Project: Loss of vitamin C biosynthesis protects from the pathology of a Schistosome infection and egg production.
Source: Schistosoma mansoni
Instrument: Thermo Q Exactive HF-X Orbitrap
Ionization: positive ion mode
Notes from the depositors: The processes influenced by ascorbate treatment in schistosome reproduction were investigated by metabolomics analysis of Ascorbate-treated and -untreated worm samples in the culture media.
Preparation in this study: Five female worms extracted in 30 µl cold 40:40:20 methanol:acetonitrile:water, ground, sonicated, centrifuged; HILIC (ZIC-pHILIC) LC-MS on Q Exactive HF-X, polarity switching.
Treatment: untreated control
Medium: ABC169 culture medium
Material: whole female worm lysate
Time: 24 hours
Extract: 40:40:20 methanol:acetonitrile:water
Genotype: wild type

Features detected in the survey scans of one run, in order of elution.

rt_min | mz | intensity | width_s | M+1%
11.34 | 207.017 | 1.2e5 | 13 | -
11.34 | 899.482 | 1.1e5 | 7 | -
11.34 | 279.092 | 9.8e4 | 9 | -
11.34 | 1036.630 | 8.2e4 | 6 | -
11.34 | 378.113 | 6.8e4 | 8 | -
11.34 | 365.206 | 6.7e4 | 13 | -
11.34 | 300.470 | 6.4e4 | 17 | -
11.36 | 984.759 | 1.4e5 | 7 | -
11.36 | 857.462 | 1.0e5 | 10 | -
11.36 | 104.992 | 6.9e4 | 8 | -
11.36 | 175.118 | 6.6e4 | 8 | -
11.36 | 391.283 | 6.4e4 | 21 | -
11.36 | 202.179 | 5.9e4 | 7 | -
11.38 | 779.427 | 2.4e5 | 17 | -
11.38 | 251.166 | 1.1e5 | 43 | -
11.38 | 374.902 | 9.4e4 | 12 | -
11.38 | 187.037 | 8.1e4 | 29 | -
11.40 | 509.193 | 1.7e5 | 14 | -
11.40 | 749.824 | 7.6e4 | 9 | -
11.42 | 487.211 | 1.4e6 | 17 | 21
11.44 | 161.128 | 6.6e5 | 15 | -
11.44 | 156.080 | 2.6e5 | 41 | -
11.44 | 189.134 | 2.5e5 | 18 | -
11.44 | 156.113 | 1.4e5 | 35 | -
11.44 | 857.169 | 1.1e5 | 9 | -
11.44 | 360.218 | 9.8e4 | 23 | -
11.44 | 817.805 | 9.8e4 | 6 | -
11.44 | 112.050 | 8.8e4 | 14 | -
11.44 | 980.093 | 8.5e4 | 10 | -
11.44 | 129.102 | 7.0e4 | 8 | -
11.44 | 228.231 | 6.1e4 | 9 | -
11.44 | 157.097 | 5.6e4 | 8 | -
11.46 | 156.081 | 1.5e5 | 6 | -
11.46 | 144.023 | 8.6e4 | 20 | -
11.50 | 156.073 | 1.5e5 | 17 | -
11.50 | 160.901 | 9.9e4 | 28 | -
11.50 | 714.471 | 9.7e4 | 21 | -
11.50 | 111.044 | 8.3e4 | 15 | -
11.50 | 167.048 | 8.1e4 | 13 | -
11.53 | 545.978 | 5.2e5 | 14 | -
